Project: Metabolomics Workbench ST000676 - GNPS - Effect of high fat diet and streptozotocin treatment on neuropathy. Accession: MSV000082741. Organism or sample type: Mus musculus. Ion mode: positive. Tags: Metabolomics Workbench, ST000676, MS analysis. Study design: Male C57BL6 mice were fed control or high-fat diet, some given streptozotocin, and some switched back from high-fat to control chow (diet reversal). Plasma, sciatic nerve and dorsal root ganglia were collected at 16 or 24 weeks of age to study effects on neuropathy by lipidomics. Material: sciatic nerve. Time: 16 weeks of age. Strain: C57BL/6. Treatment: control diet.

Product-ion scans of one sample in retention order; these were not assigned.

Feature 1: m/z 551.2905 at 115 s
551.2935=100 / 184.0726=14 / 59.0624=8 / 534.2896=6 / 185.0742=3 / 436.1786=2 / 492.2393=2 / 491.2824=2 / 436.1615=2 / 254.2508=1 / 435.1687=1 / 272.2607=1 / 229.0024=1 / 493.2287=1 / 491.2160=1 / 230.0066=1 / 183.0419=1 / 119.0858=1 / 211.0887=1 / 137.0686=1 / 60.0643=1 / 436.2027=1

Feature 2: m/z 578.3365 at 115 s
578.3342=100 / 518.2532=72 / 457.2029=67 / 88.1125=19 / 282.2782=10 / 300.2904=8 / 435.1678=6 / 475.2157=3 / 517.1617=2 / 491.2280=2 / 533.2795=2 / 519.2559=1 / 229.0047=1 / 321.2097=1 / 455.7642=1 / 192.9574=1

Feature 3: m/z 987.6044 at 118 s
987.6064=100 / 480.3076=27 / 508.3004=17 / 367.2843=13 / 462.2966=4 / 339.2878=4 / 419.2532=1 / 510.3522=1 / 497.2426=1

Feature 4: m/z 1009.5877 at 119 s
1009.5820=100 / 502.2917=26 / 530.2897=21 / 459.2487=2 / 532.3379=2 / 480.3076=1 / 657.1719=1 / 487.2531=1 / 510.3472=1 / 441.2285=1 / 530.3550=1 / 480.3396=1 / 367.2915=1 / 859.4771=1

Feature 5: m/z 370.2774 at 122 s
329.2417=100 / 370.2786=75 / 353.3006=18 / 335.2875=10 / 266.2817=7 / 88.1122=7 / 317.2860=4 / 335.3236=3 / 311.2000=2 / 353.3531=2 / 102.0911=1 / 157.0976=1 / 149.1223=1 / 335.2564=1 / 133.0677=1 / 297.1746=1 / 121.0996=1 / 269.1112=1 / 102.1246=1

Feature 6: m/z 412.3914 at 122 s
412.3880=100 / 59.0615=39 / 395.3851=17 / 352.3138=12 / 133.0648=8 / 395.2687=6 / 395.2967=6 / 395.3164=6 / 394.4091=4 / 304.7009=4 / 88.1148=2 / 305.1926=2

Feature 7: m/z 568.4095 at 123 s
510.3557=100 / 568.4081=18 / 184.0728=10 / 492.3424=6 / 104.1065=2

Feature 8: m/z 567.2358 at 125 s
567.2407=100 / 59.0617=12 / 526.2527=5 / 507.2587=2 / 507.3779=1

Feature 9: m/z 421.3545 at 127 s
239.1482=100 / 133.0857=23 / 338.9672=16 / 177.1110=13 / 256.9967=13 / 89.0623=12 / 326.0406=11 / 404.2937=10 / 378.3418=10 / 386.2675=9 / 312.2396=8 / 256.9592=8 / 151.1014=8 / 231.0119=7 / 267.2766=6 / 361.1471=6 / 378.3814=6 / 89.1169=5 / 143.0831=5 / 145.1026=5 / 403.3100=5 / 386.3559=5 / 368.3353=4 / 122.1033=4 / 386.2869=4 / 386.3452=4 / 195.1261=4 / 372.2826=4

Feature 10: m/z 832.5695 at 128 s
832.5661=100 / 302.3047=28 / 554.2592=25 / 553.2526=11 / 284.2941=6 / 531.2780=4 / 647.5847=1 / 266.2824=1 / 532.3267=1 / 282.2780=1 / 283.2864=1 / 489.2122=1 / 464.3160=1 / 300.2917=1 / 533.3067=1 / 397.2079=1

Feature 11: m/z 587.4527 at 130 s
525.2418=100 / 526.1772=77 / 587.4496=46 / 531.1337=43 / 531.1118=43 / 441.2052=40 / 526.2064=39 / 502.2647=37 / 471.1011=33 / 99.0913=30 / 363.2891=28 / 524.2529=28 / 415.0457=26 / 59.0616=26 / 524.2279=25 / 527.2513=24 / 532.3264=21 / 529.3403=21 / 502.2443=20 / 527.2062=18 / 447.2231=17 / 528.2833=16 / 475.0341=15 / 309.1969=14 / 552.5048=13 / 488.2422=13 / 101.1092=11 / 529.4284=10

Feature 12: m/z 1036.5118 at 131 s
531.2743=100 / 1036.5107=55 / 548.3005=49 / 506.3615=6 / 397.2020=6 / 411.1814=3 / 119.0854=3 / 307.1184=2 / 263.1271=2 / 489.2167=2 / 547.2693=1 / 133.0643=1

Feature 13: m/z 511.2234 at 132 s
455.1349=100 / 184.0725=85 / 493.3482=43 / 185.0752=21 / 104.1068=16 / 105.1089=4 / 328.2878=4 / 125.0008=4 / 492.3486=3 / 258.1102=3 / 434.2872=3 / 293.1953=2

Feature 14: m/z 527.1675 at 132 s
527.1691=100 / 510.1894=58 / 457.1469=14 / 454.1345=4 / 328.2047=3 / 335.1798=2 / 224.0531=2 / 223.0514=2 / 398.7346=2 / 327.2044=2 / 453.1370=2 / 280.1169=2 / 398.0525=1 / 509.1945=1 / 510.4134=1 / 471.0970=1 / 509.1734=1 / 321.0200=1 / 454.1524=1 / 215.1449=1 / 510.4260=1 / 480.1700=1 / 454.1131=1 / 453.1036=1 / 147.1173=1 / 398.0972=1

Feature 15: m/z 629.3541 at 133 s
415.2540=100 / 416.2582=96 / 133.0860=39 / 177.1109=17 / 612.4723=12 / 89.0597=11 / 134.0882=10 / 588.3890=9 / 221.1383=9 / 310.1923=9 / 612.4979=7 / 99.0936=7 / 178.1145=6 / 511.3485=5 / 371.2260=5 / 351.2215=5 / 219.1707=5 / 327.1943=5 / 90.0625=4 / 143.1551=4 / 351.2025=4

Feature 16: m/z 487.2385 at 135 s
444.2554=100 / 235.1087=20 / 281.0699=17 / 443.2531=17 / 426.2415=12 / 217.0965=10 / 176.9910=7 / 151.0512=2 / 145.9984=2 / 425.2398=2 / 177.9969=1 / 195.0005=1 / 364.2940=1

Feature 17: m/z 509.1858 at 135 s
448.2265=100 / 368.2885=68 / 464.3108=46 / 104.1060=26 / 184.0721=19 / 447.2206=19 / 167.9788=16 / 367.2824=15 / 492.2317=15 / 453.1298=14 / 377.1821=14 / 223.0407=12 / 257.0902=8 / 446.2990=8 / 507.5987=8 / 321.0396=8 / 466.2336=8 / 310.3121=7 / 380.0907=7 / 397.0487=6 / 321.0169=5 / 491.3036=5 / 468.1562=5 / 449.2531=5 / 105.1077=5 / 124.9957=4 / 205.0434=4

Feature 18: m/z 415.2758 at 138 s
295.1930=100 / 355.2164=15 / 415.2782=13 / 119.0854=9 / 355.2514=5 / 313.2049=4 / 296.1967=2 / 294.2606=1

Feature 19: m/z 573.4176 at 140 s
573.4160=100 / 453.1842=28 / 261.0450=3 / 513.2303=2 / 513.1877=2 / 317.1826=2 / 556.3369=2 / 217.0578=2 / 295.1987=2 / 513.1234=1 / 471.2060=1 / 295.2802=1 / 513.2767=1 / 317.1927=1 / 295.0987=1 / 295.1451=1 / 513.1525=1 / 469.1218=1 / 301.1548=1 / 235.0676=1 / 571.5950=1 / 256.9714=1 / 471.1846=1 / 469.1558=1 / 119.0854=1 / 532.1783=1

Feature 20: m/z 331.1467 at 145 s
220.1242=100 / 331.1446=91 / 235.1476=71 / 205.0971=14 / 314.1490=12 / 236.1184=11 / 149.0221=8 / 251.1440=8 / 313.1386=8 / 150.0265=6 / 281.1158=6 / 237.1681=6 / 314.2799=6 / 206.0911=5 / 98.9839=5 / 252.9986=5 / 234.1408=4 / 91.0525=4 / 147.0773=4 / 225.0632=3 / 176.9892=3 / 223.1412=3 / 92.0553=3 / 254.9862=3 / 219.1216=3 / 174.9949=2 / 237.1388=2 / 223.1546=2

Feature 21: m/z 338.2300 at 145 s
59.0625=100 / 60.0655=20 / 60.0848=15 / 279.1621=12 / 280.0933=10 / 149.0284=8 / 279.0975=7 / 171.1377=5 / 321.2192=3 / 101.1063=2 / 280.1593=1

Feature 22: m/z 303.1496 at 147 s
303.1462=100 / 286.2149=15 / 285.1568=6 / 261.1348=4 / 181.0127=3 / 59.0615=3 / 138.9647=2 / 166.0676=2 / 285.1761=1 / 268.1953=1 / 97.0596=1 / 282.1589=1

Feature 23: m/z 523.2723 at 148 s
523.2703=100 / 403.2065=12 / 59.0625=11 / 184.0751=5 / 506.3667=3 / 235.1460=2 / 505.3369=2 / 479.2250=2 / 463.3082=2 / 88.1124=2 / 463.2182=2 / 327.1949=2 / 441.2969=1 / 421.1975=1 / 463.1605=1 / 463.2323=1 / 245.1348=1 / 119.0268=1 / 327.1872=1 / 521.6136=1 / 505.3604=1 / 220.1199=1 / 185.0784=1 / 331.1422=1

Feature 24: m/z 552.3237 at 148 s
552.3239=100 / 88.1113=16 / 476.2300=7 / 235.1506=3 / 184.0689=2 / 331.1415=2 / 517.3705=2 / 511.2122=2 / 449.2429=2 / 496.3463=1 / 494.2356=1 / 331.1717=1 / 535.3021=1 / 494.2160=1 / 494.2515=1 / 235.1363=1 / 104.1046=1

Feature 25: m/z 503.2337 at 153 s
377.0910=100 / 503.2355=88 / 433.1524=44 / 321.0303=43 / 147.0192=12 / 88.1117=8 / 460.2551=7 / 254.9832=6 / 241.0591=5 / 59.0632=5 / 443.3075=3 / 239.0558=3 / 89.1156=2 / 133.0839=2 / 117.0048=2 / 88.0796=1 / 165.0239=1

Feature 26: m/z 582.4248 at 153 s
524.3708=100 / 526.1824=35 / 184.0686=10 / 337.0256=7 / 506.3575=5 / 394.1020=5 / 338.0335=4 / 565.2310=4 / 522.2484=4 / 460.2309=3 / 394.0808=3 / 522.2755=3 / 520.2640=3 / 104.1068=3 / 470.1345=3 / 526.2411=2 / 302.1511=2 / 303.1435=2 / 394.0898=2 / 219.1733=2 / 470.1128=2 / 393.0664=2 / 461.2367=1

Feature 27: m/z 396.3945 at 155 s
396.3947=100 / 353.3540=27 / 308.2932=11 / 70.0669=9 / 310.3069=7 / 339.3327=4 / 379.3275=3 / 295.1906=3 / 339.3497=3 / 310.3212=3 / 336.2161=2 / 98.0960=2 / 256.2541=1 / 355.2301=1 / 355.2567=1 / 336.1721=1 / 84.0835=1 / 118.1199=1 / 89.1043=1 / 84.0899=1

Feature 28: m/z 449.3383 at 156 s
449.3405=100 / 59.0626=38 / 386.3535=12 / 368.3368=10 / 391.2390=7 / 391.2182=3 / 171.1586=3 / 147.1195=3

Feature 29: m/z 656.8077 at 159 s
639.3123=100 / 637.3038=59 / 583.2469=37 / 656.8085=25 / 581.2402=20 / 640.3163=11 / 582.2448=9 / 654.3337=8 / 527.1851=7 / 638.3080=5 / 525.1771=5 / 526.1780=4 / 584.2523=4 / 337.0218=3 / 648.3059=2 / 393.0848=2 / 394.0875=2 / 338.0285=1 / 395.0928=1 / 528.1920=1 / 471.1220=1

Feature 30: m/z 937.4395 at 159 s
937.4387=100 / 659.2883=91 / 301.1407=37

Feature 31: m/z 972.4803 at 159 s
637.3055=100 / 654.3339=37 / 972.4826=36 / 581.2419=13 / 638.3112=9 / 655.3354=3 / 525.1776=2

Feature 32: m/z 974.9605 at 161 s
637.3057=100 / 974.9587=98 / 659.2856=74 / 654.3311=25 / 638.3057=14 / 581.2424=11 / 660.2897=6 / 966.4427=6 / 639.3129=5 / 640.3127=3 / 655.3378=3 / 656.3363=2 / 525.1783=2 / 582.2449=2 / 966.9489=1 / 657.3408=1

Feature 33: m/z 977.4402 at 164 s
977.4342=100 / 659.2845=89 / 660.2911=5 / 637.3080=2 / 974.2936=2 / 638.3400=2 / 661.2980=1 / 638.3237=1 / 639.3164=1

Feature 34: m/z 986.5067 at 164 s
682.3628=100 / 637.3043=94 / 659.2907=27 / 675.2673=21 / 654.3374=15 / 660.2823=14 / 945.4971=14 / 676.2613=13 / 677.2696=11 / 661.2844=9 / 350.3094=8 / 945.5217=8 / 660.3091=8 / 676.2855=7 / 926.3174=6 / 581.2356=6 / 654.3124=5 / 350.2389=5 / 659.2635=4 / 638.2990=4 / 656.3533=4 / 924.3436=3 / 683.3961=3 / 350.3585=3 / 349.2248=3 / 968.3069=3 / 926.7277=3 / 676.2283=2

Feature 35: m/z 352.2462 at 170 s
74.0973=100 / 335.3063=12 / 279.0846=11 / 335.2546=6 / 279.1081=6 / 279.1624=6 / 269.1258=6 / 335.2801=5 / 59.0627=4 / 269.0887=3 / 57.0796=3 / 88.1176=2 / 335.1215=2 / 59.0656=1

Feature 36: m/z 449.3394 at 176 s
449.3370=100 / 59.0622=27 / 295.3141=3 / 431.2624=1 / 431.3804=1 / 431.3525=1 / 368.3445=1 / 414.3350=1 / 325.2131=1 / 432.3555=1 / 431.3122=1 / 375.1390=1 / 160.0161=1 / 328.1263=1 / 310.9116=1

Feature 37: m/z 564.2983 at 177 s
504.2736=100 / 443.2213=51 / 564.2979=48 / 461.2304=7 / 161.9610=3 / 505.2761=1 / 235.9984=1

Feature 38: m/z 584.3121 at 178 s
584.3076=100 / 539.2582=89 / 159.0782=17 / 483.1933=14 / 526.2571=7 / 231.0747=7 / 567.4676=6 / 219.1808=5 / 175.0199=5 / 443.3531=4 / 220.1777=4 / 107.0536=4 / 253.1271=4 / 301.1372=3 / 531.4374=3 / 371.2376=3 / 133.0831=2 / 567.3365=2 / 175.0098=2 / 526.4741=1 / 526.2399=1 / 131.0836=1 / 141.0677=1

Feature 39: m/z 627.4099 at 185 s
627.4156=100 / 219.1731=92 / 301.1431=3 / 610.3784=3 / 203.1424=2 / 567.2654=2 / 610.4940=1 / 610.3997=1 / 97.0762=1

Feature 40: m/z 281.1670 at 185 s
151.0283=100 / 150.0262=77 / 149.0227=60 / 281.1660=27 / 207.0895=18 / 206.0858=6 / 205.0861=5 / 123.0356=3 / 122.0305=3 / 121.0277=3 / 206.1012=2 / 58.0765=1 / 265.0220=1 / 93.0349=1

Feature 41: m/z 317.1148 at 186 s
317.1148=100 / 256.9656=11 / 300.2154=4 / 282.2447=2 / 257.1112=2 / 196.9141=2 / 98.9742=2 / 256.9845=1 / 196.9408=1 / 274.9801=1 / 59.0649=1 / 128.9531=1

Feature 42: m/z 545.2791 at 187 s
435.1712=100 / 545.2766=61 / 229.0012=25 / 183.0433=11 / 485.2024=8 / 379.0947=7 / 267.1470=5 / 397.1864=4 / 379.1283=2 / 165.0267=2 / 59.0626=2 / 301.1356=2 / 417.1407=1

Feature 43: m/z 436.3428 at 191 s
436.3475=100 / 149.0228=24 / 391.2797=20 / 419.3106=11 / 391.2998=11 / 419.3389=9 / 401.3365=8 / 383.3272=7 / 419.3704=7 / 269.2494=6 / 401.2615=6 / 377.1360=4 / 261.0462=4 / 401.2924=4 / 323.2343=3 / 377.1170=3 / 419.2965=3 / 395.1056=3 / 167.0403=2 / 127.0189=2 / 368.2840=2 / 57.0727=2 / 167.0248=2 / 165.0272=2 / 367.2906=2 / 279.1662=2 / 355.3190=1 / 123.1226=1

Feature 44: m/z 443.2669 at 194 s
323.2252=100 / 309.2084=52 / 383.2481=31 / 341.2372=5 / 324.2288=2 / 327.2196=2 / 365.2314=1 / 322.1983=1

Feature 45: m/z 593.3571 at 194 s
593.3633=100 / 419.2291=17 / 363.1683=17 / 475.2950=8 / 307.1076=7 / 251.0483=4 / 463.3177=3 / 301.1413=1 / 475.3241=1 / 463.3451=1 / 307.2548=1 / 575.4014=1 / 201.1059=1 / 392.2981=1 / 393.3030=1

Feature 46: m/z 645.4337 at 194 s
301.1391=100 / 367.2800=11 / 301.0675=4 / 585.4026=2 / 301.2025=1 / 301.0809=1 / 525.2394=1

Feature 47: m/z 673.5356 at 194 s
329.2424=100 / 673.5336=82 / 367.2827=20 / 389.2621=7 / 613.5095=3

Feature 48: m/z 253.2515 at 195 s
236.1823=100 / 253.2490=79 / 236.1638=59 / 180.1096=27 / 83.0867=21 / 79.0571=20 / 67.0575=18 / 85.0664=14 / 127.0861=11 / 84.0793=9 / 218.1084=8 / 81.0673=5

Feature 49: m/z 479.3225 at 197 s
479.3237=100 / 59.0629=21 / 309.2103=6 / 88.1128=4 / 419.2181=4 / 419.2393=4 / 173.0800=3 / 383.2569=2 / 383.2361=2 / 443.2728=2 / 441.1918=1 / 441.2223=1 / 323.2148=1 / 89.1159=1 / 447.3611=1 / 444.3362=1 / 443.2637=1 / 419.2917=1 / 461.3846=1 / 89.1071=1

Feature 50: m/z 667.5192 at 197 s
667.5190=100 / 607.4953=16 / 323.2260=14 / 309.2104=13 / 383.2474=3 / 625.4973=1 / 341.2358=1 / 607.3593=1 / 607.4036=1 / 649.5086=1 / 665.3708=1

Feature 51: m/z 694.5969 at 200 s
579.5298=100 / 350.3030=40 / 414.2598=18 / 415.2768=18 / 416.2760=16 / 367.2804=12 / 302.1444=6 / 303.1504=5 / 413.2781=4 / 577.5067=4 / 301.1444=3 / 590.3738=3 / 413.2553=3 / 184.0729=3 / 677.5027=3 / 659.4742=3 / 641.4332=3 / 634.4791=3 / 634.2260=2 / 676.4954=2 / 634.2631=2 / 634.4443=2 / 634.5413=2 / 633.4848=2 / 632.2634=2 / 381.3642=2 / 430.2353=2 / 304.1435=1
